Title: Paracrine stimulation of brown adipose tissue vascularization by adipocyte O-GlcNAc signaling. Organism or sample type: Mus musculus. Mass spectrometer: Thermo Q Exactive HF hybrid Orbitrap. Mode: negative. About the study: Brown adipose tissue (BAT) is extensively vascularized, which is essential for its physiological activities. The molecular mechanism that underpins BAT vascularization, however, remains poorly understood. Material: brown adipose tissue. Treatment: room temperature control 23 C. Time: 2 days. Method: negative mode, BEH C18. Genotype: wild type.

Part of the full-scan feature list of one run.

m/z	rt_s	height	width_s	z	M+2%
241.0388	367	2.9e4	3	-	-
101.0244	367	8.2e4	3	-	-
161.0457	369	9.7e4	4	-	-
199.0976	369	2.7e4	5	-	-
173.1183	369	3.4e4	4	-	-
259.9334	370	2.3e4	192	-	-
100.9336	370	8.9e4	9	-	-
380.1574	370	2.1e4	3	-	-
232.9145	370	2.1e4	182	-	-
148.9702	370	1.3e4	181	-	-
161.0457	371	1.1e5	7	-	-
152.0354	371	4.3e4	3	-	-
145.0507	371	2.1e4	10	-	-
283.1548	372	1.6e4	3	-	-
183.1026	373	1.7e4	12	-	-
101.0244	374	8.6e4	4	-	-
284.1864	374	1.7e4	3	-	-
200.1292	375	7.2e4	3	1	-
270.1708	376	1.4e4	3	-	-
165.0558	377	1.2e4	4	-	-
100.9336	377	9.2e4	7	-	-
289.0691	378	1.9e4	3	-	-
101.0244	378	8.7e4	7	-	-
130.9923	379	4.9e4	74	-	-
161.0456	379	1.1e5	4	-	-
199.1339	379	3.5e4	5	1	-
423.2313	382	4.8e4	3	-	-
115.9207	383	7.7e4	47	-	-
193.0870	383	2.4e4	4	-	-
129.9758	383	2.2e5	36	-	-
378.9183	383	3.0e4	159	-	-
236.0960	383	2.7e4	3	-	-
201.1496	383	1.7e4	4	-	-
317.1539	384	2.6e4	3	-	-
363.1596	384	1.6e4	3	-	-
223.0283	385	3.0e5	3	1	9
173.1183	385	9.3e4	4	1	-
241.0388	385	8.4e4	3	-	-
224.0278	385	3.8e4	3	-	-
161.0457	385	1.0e5	6	-	-
327.1270	385	1.3e4	4	-	-
75.0087	386	1.0e5	42	-	-
371.1533	386	1.8e4	5	-	-
178.1237	387	2.7e4	3	-	-
130.0874	387	1.3e5	6	-	-
423.2312	387	5.4e4	3	1	-
391.2309	387	1.3e4	3	-	-
226.9659	388	3.0e4	255	-	-
101.0244	389	8.1e4	9	-	-
129.9758	390	2.1e5	4	-	-
281.1158	390	1.9e4	3	-	-
238.1447	390	2.6e4	3	-	-
291.1447	390	1.4e4	4	-	-
83.0138	390	1.3e4	4	-	-
405.2242	390	1.3e4	4	-	-
236.0783	390	2.5e4	3	-	-
276.1602	390	1.6e4	3	-	-
188.1114	390	1.3e4	3	-	-
349.1090	391	5.0e4	3	1	-
417.0963	392	1.6e4	3	-	-
211.1339	392	1.4e4	4	-	-
105.0192	392	1.2e4	4	-	-
161.0456	392	1.1e5	7	-	-
310.1634	393	3.2e4	3	-	-
130.0874	394	1.3e5	4	-	-
75.0087	394	1.0e5	4	-	-
310.9308	394	4.2e4	220	-	-
194.1186	394	2.7e4	3	-	-
315.1811	395	2.1e4	3	-	-
296.1865	395	1.3e4	4	-	-
325.2019	396	1.7e4	8	-	-
115.9207	396	7.8e4	7	-	-
185.1183	397	1.1e5	3	1	-
145.0507	397	2.4e4	28	-	-
315.1747	397	1.7e4	3	-	-
99.0088	397	1.6e4	299	-	-
227.1288	398	1.7e5	4	1	-
130.0874	398	1.3e5	6	-	-
369.2282	399	2.6e4	3	-	-
250.0831	399	1.6e4	3	-	-
243.1599	399	8.0e4	3	1	-
274.1115	399	1.5e4	3	-	-
253.1443	400	2.3e4	3	-	-
475.2260	400	1.4e4	3	-	-
151.0262	401	2.5e4	6	-	-
323.1863	402	3.8e4	3	1	-
525.2955	404	2.0e4	3	1	-
479.2903	404	1.7e4	3	-	-
209.1182	404	1.3e4	13	-	-
130.0874	405	1.3e5	5	-	-
75.0087	405	1.0e5	25	-	-
257.1756	405	2.1e4	3	-	-
166.0510	405	1.3e4	9	-	-
299.1862	405	1.3e4	4	-	-
254.1759	406	2.0e4	3	-	-
368.8896	406	1.4e4	142	-	-
223.1338	407	2.8e4	4	-	-
193.0903	407	1.3e4	3	-	-
341.1969	408	1.8e4	9	-	-
282.9358	408	2.2e4	186	-	-
100.9336	409	1.1e5	29	-	-
276.9083	409	1.2e4	89	-	-
129.9758	409	2.5e5	23	-	-
130.0874	409	1.3e5	3	-	-
275.1497	409	1.6e4	3	-	-
255.1600	410	1.7e4	4	-	-
324.2179	410	1.4e4	5	-	-
218.9498	411	4.0e4	134	-	-
286.9371	411	3.3e4	110	-	-
190.9550	411	1.3e4	92	-	-
369.2394	411	2.3e4	3	-	-
386.2296	412	2.4e4	3	-	-
354.9247	414	2.4e4	104	-	-
369.2282	415	1.4e4	7	-	-
240.1603	415	1.2e4	4	-	-
325.2019	415	4.9e4	4	1	-
299.1320	415	2.3e4	3	-	-
421.1867	416	2.5e5	3	1	3
130.0874	416	1.3e5	7	-	-
411.1579	416	2.7e4	4	1	37
438.1768	416	2.1e4	3	-	-
223.0282	416	1.7e4	4	-	-
197.1183	417	2.4e4	4	-	-
244.1011	417	1.8e5	3	1	-
350.9233	417	2.2e4	153	-	-
329.0787	417	1.7e4	3	-	-
343.1583	417	1.7e4	3	-	-
255.1211	418	6.2e4	3	1	-
272.1112	418	1.6e4	2	-	-
312.0885	418	1.4e4	3	-	-
393.2278	419	1.6e4	3	-	-
267.1599	419	1.4e4	5	-	-
174.9561	419	3.1e5	6	-	-
165.0921	419	3.2e4	4	-	-
130.0874	420	1.2e5	4	-	-
239.0672	420	2.7e4	3	-	-
397.2207	420	4.1e4	5	1	-
392.2289	420	2.3e4	3	-	-
365.2100	420	1.6e4	4	-	-
465.2078	420	1.6e4	4	1	-
363.1246	421	5.7e4	3	-	-
374.2547	421	2.4e4	4	-	-
431.1121	421	1.8e4	3	-	-
179.0714	421	1.8e4	3	-	-
166.0510	421	1.6e4	4	-	-
215.1651	422	2.9e4	4	-	-
211.1339	423	4.1e4	3	-	-
206.0570	423	3.5e4	3	-	-
327.2176	423	3.5e4	4	-	-
174.9561	424	3.0e5	11	-	-
161.0457	424	1.0e5	20	-	-
281.1426	424	2.6e4	3	-	-
346.2347	424	1.5e4	2	-	-
389.2292	425	4.5e4	4	1	-
362.2103	425	3.4e4	3	1	36
130.0874	426	1.2e5	7	-	-
397.2207	426	4.7e4	5	1	-
374.2548	426	2.5e4	4	-	-
465.2079	426	2.2e4	6	-	-
365.2099	426	1.7e4	6	-	-
111.0200	427	3.6e4	485	-	-
392.2288	427	2.2e4	6	-	-
267.1599	427	1.8e4	4	-	-
354.2285	427	1.6e4	3	-	-
414.2110	427	1.3e4	5	-	-
256.1916	428	3.6e4	3	-	-
223.0282	428	1.6e4	3	-	-
422.9120	428	1.4e4	69	-	-
351.2176	428	5.1e4	3	-	-
187.1340	429	2.0e5	3	1	-
75.0087	429	9.5e4	3	-	-
208.1454	429	4.4e4	3	-	-
258.9421	429	1.8e4	90	-	-
294.9531	429	1.6e4	213	-	-
316.2077	430	2.2e4	3	-	-
130.0874	430	1.2e5	8	-	-
391.2125	430	8.3e4	3	1	-
389.2293	430	4.1e4	3	1	-
372.2390	430	3.7e4	3	-	-
362.2103	430	3.2e4	3	-	-
129.9758	431	2.7e5	19	-	-
199.1340	431	2.9e4	5	-	-
84.9907	431	1.8e4	175	-	-
185.1183	433	4.2e4	4	1	-
353.2332	433	4.0e4	3	-	-
325.2020	433	5.4e4	6	1	-
174.9561	434	2.7e5	6	-	-
309.2070	434	2.1e4	4	-	-
307.1914	434	1.2e4	6	-	-
324.2180	434	3.1e4	4	1	-
388.2340	434	2.5e4	8	1	-
354.2285	434	1.6e4	7	-	-
213.0557	435	6.1e4	3	1	-
405.2242	435	5.4e4	4	1	-
378.2052	435	3.1e4	4	-	-
224.1291	435	2.0e4	4	-	-
129.9758	436	2.7e5	5	-	-
257.1756	436	5.0e4	3	-	-
344.8959	436	1.3e4	63	-	-
119.9470	437	1.7e5	101	-	-
